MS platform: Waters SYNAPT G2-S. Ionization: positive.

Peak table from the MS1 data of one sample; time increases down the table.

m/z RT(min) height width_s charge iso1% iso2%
407.177 16.34 3.4e2 15 - - -
224.089 16.34 3.1e2 9 - - -
822.741 16.34 2.9e2 6 - - -
389.091 16.34 2.8e2 22 - - -
491.046 16.34 2.5e2 16 - - -
457.263 16.34 2.2e2 19 - - -
552.627 16.36 5.3e2 22 - - -
386.117 16.36 5.1e2 15 - - -
310.163 16.36 3.0e2 33 - - -
160.899 16.36 2.8e2 30 - - -
540.152 16.36 2.6e2 13 - - -
237.229 16.36 2.4e2 14 - - -
408.356 16.38 3.5e2 17 - - -
488.507 16.38 3.1e2 7 - - -
180.099 16.38 3.0e2 31 - - -
333.047 16.38 2.9e2 9 - - -
361.064 16.38 2.6e2 12 - - -
783.136 16.38 2.5e2 16 - - -
190.141 16.38 2.4e2 9 - - -
387.092 16.38 2.2e2 8 - - -
521.128 16.38 2.2e2 9 - - -
472.444 16.39 5.3e2 19 - - -
155.068 16.39 4.4e2 7 - - -
312.358 16.39 4.3e2 25 - - -
313.155 16.39 3.2e2 18 - - -
440.169 16.39 3.1e2 40 - - -
793.662 16.39 3.1e2 24 - - -
667.551 16.39 2.8e2 14 - - -
544.164 16.39 2.2e2 15 - - -
209.170 16.42 4.0e2 32 - - -
802.235 16.42 3.2e2 30 - - -
332.893 16.42 2.5e2 17 - - -
801.246 16.42 2.4e2 12 - - -
124.963 16.42 2.1e2 15 - - -
214.250 16.44 3.4e2 28 - - -
615.171 16.44 3.3e2 28 - - -
505.098 16.44 3.2e2 56 - - -
363.372 16.44 2.6e2 9 - - -
333.034 16.44 2.6e2 14 - - -
287.085 16.44 2.4e2 11 - - -
354.280 16.44 2.2e2 32 - - -
542.558 16.46 3.8e2 33 - - -
687.555 16.46 2.4e2 9 - - -
201.110 16.46 2.3e2 18 - - -
402.398 16.47 4.8e2 10 - - -
488.503 16.49 5.3e2 6 - - -
381.245 16.49 2.9e2 15 - - -
263.096 16.49 2.5e2 6 - - -
765.508 16.49 2.3e2 10 - - -
816.636 16.49 2.3e2 7 - - -
291.990 16.49 2.1e2 32 - - -
357.008 16.51 3.1e2 31 - - -
343.986 16.51 2.9e2 16 - - -
639.267 16.51 2.6e2 34 - - -
360.381 16.53 2.4e2 14 - - -
446.128 16.54 4.8e2 39 - - -
600.456 16.54 2.6e2 22 - - -
725.517 16.54 2.4e2 24 - - -
659.969 16.54 2.2e2 20 - - -
315.081 16.56 5.2e2 23 - - -
637.457 16.56 4.3e2 11 - - -
460.476 16.56 3.9e2 11 - - -
297.042 16.56 3.6e2 24 - - -
351.108 16.56 3.4e2 10 - - -
408.354 16.56 2.4e2 16 - - -
400.979 16.58 5.3e2 21 - - -
403.091 16.58 4.8e2 6 - - -
209.163 16.58 3.6e2 30 - - -
389.388 16.59 4.2e2 21 - - -
386.119 16.59 3.9e2 7 - - -
266.118 16.59 2.9e2 10 - - -
139.121 16.59 2.5e2 37 - - -
838.217 16.61 3.0e2 30 - - -
578.118 16.61 2.1e2 18 - - -
651.561 16.63 4.7e2 7 1 60 -
342.016 16.63 3.5e2 8 - - -
265.016 16.63 3.1e2 9 - - -
346.306 16.63 2.8e2 23 - - -
415.146 16.63 2.2e2 4 - - -
283.084 16.65 4.2e2 11 - - -
763.195 16.65 3.0e2 14 - - -
407.181 16.65 2.7e2 21 - - -
275.094 16.65 2.7e2 7 - - -
391.203 16.65 2.4e2 16 - - -
407.331 16.65 2.3e2 15 - - -
799.244 16.66 5.0e2 6 - - -
324.982 16.66 2.6e2 43 - - -
357.062 16.69 5.1e2 40 - - -
242.279 16.69 2.4e2 19 - - -
667.547 16.71 2.8e2 8 - - -
327.194 16.71 2.6e2 22 - - -
788.881 16.71 2.3e2 27 - - -
280.114 16.73 3.2e2 67 - - -
275.104 16.73 2.5e2 9 - - -
815.599 16.73 2.4e2 13 - - -
814.583 16.73 2.2e2 10 - - -
687.554 16.73 2.1e2 24 - - -
429.085 16.74 5.5e2 12 - - -
351.109 16.74 3.6e2 18 - - -
577.117 16.74 3.4e2 58 - - -
365.106 16.74 2.2e2 18 - - -
659.469 16.76 3.8e2 20 - - -
360.332 16.76 2.5e2 5 - - -
332.058 16.76 2.4e2 7 - - -
332.298 16.78 3.7e2 10 - - -
339.366 16.78 3.5e2 4 - - -
418.240 16.78 3.5e2 12 - - -
637.959 16.78 2.8e2 10 - - -
352.104 16.78 2.8e2 23 - - -
539.160 16.78 2.7e2 8 - - -
308.183 16.78 2.3e2 12 - - -
544.164 16.78 2.2e2 4 - - -
417.119 16.80 3.0e2 15 - - -
502.494 16.80 2.7e2 6 - - -
725.505 16.81 2.9e2 9 - - -
403.404 16.81 2.5e2 12 - - -
719.518 16.81 2.3e2 20 - - -
248.054 16.83 3.0e2 10 - - -
708.585 16.83 2.6e2 6 - - -
127.073 16.85 4.7e2 45 - - -
332.351 16.85 3.8e2 20 - - -
681.482 16.85 2.8e2 22 - - -
570.449 16.85 2.5e2 16 - - -
209.165 16.85 2.3e2 10 - - -
416.036 16.86 3.9e2 10 - - -
522.593 16.86 3.1e2 10 - - -
138.089 16.88 2.5e2 8 - - -
285.213 16.88 2.2e2 19 - - -
838.227 16.90 2.9e2 12 - - -
703.496 16.90 2.7e2 10 - - -
242.281 16.90 2.5e2 11 - - -
690.184 16.90 2.2e2 10 - - -
343.012 16.92 2.9e2 19 - - -
710.194 16.92 2.8e2 43 - - -
529.509 16.92 2.6e2 40 - - -
332.994 16.92 2.3e2 9 - - -
372.090 16.93 2.6e2 8 - - -
782.133 16.96 5.3e2 28 - - -
217.102 16.96 3.3e2 31 - - -
339.365 16.96 3.3e2 8 - - -
214.250 16.96 3.1e2 53 - - -
429.232 16.96 3.0e2 12 - - -
302.100 16.96 2.9e2 35 - - -
332.355 16.96 2.8e2 5 - - -
336.146 16.96 2.7e2 10 - - -
308.020 16.96 2.3e2 8 - - -
658.499 16.96 2.3e2 7 - - -
802.235 16.98 4.2e2 15 1 52 -
502.489 16.98 3.9e2 11 - - -
361.068 16.98 3.2e2 12 - - -
368.422 16.98 2.9e2 13 - - -
381.245 16.98 2.5e2 24 - - -
632.104 17.00 4.1e2 30 - - -
651.134 17.00 2.8e2 14 - - -
268.973 17.00 2.5e2 9 - - -
692.591 17.01 5.3e2 44 - - -
360.332 17.01 2.9e2 11 - - -
431.079 17.01 2.8e2 23 - - -
283.170 17.01 2.5e2 27 - - -
503.102 17.03 5.4e2 9 - - -
360.383 17.03 3.0e2 29 - - -
308.182 17.03 2.3e2 5 - - -
420.234 17.03 2.3e2 15 - - -
618.343 17.03 2.2e2 9 - - -
280.092 17.03 2.1e2 38 - - -
403.104 17.05 4.3e2 27 - - -
310.196 17.05 2.7e2 9 - - -
253.224 17.06 3.9e2 19 - - -
488.497 17.06 3.6e2 8 - - -
333.053 17.06 3.1e2 14 - - -
387.090 17.06 2.3e2 4 - - -
373.181 17.08 2.9e2 100 - - -
526.421 17.08 2.2e2 8 - - -
615.444 17.10 2.8e2 12 - - -
446.129 17.12 4.3e2 25 - - -
166.083 17.12 2.5e2 36 - - -
623.296 17.12 2.1e2 8 - - -
544.163 17.15 3.7e2 10 - - -
663.443 17.15 2.5e2 31 - - -
528.501 17.17 4.3e2 15 - - -
278.099 17.17 2.6e2 7 - - -
708.118 17.20 5.3e2 28 - - -
332.354 17.20 3.4e2 6 - - -
174.087 17.20 2.5e2 16 - - -
374.337 17.20 2.4e2 14 - - -
389.089 17.23 4.2e2 42 - - -
348.320 17.23 4.1e2 17 - - -
376.094 17.23 4.1e2 20 - - -
294.069 17.23 3.4e2 22 - - -
764.208 17.23 3.4e2 34 - - -
782.126 17.23 3.1e2 10 - - -
302.097 17.23 2.9e2 20 - - -
644.485 17.23 2.6e2 7 - - -
297.139 17.23 2.5e2 11 - - -
557.085 17.25 3.8e2 31 - - -
512.406 17.25 2.9e2 17 - - -
291.989 17.25 2.7e2 23 - - -
284.989 17.25 2.6e2 6 - - -
549.405 17.25 2.6e2 19 - - -
280.093 17.25 2.3e2 13 - - -
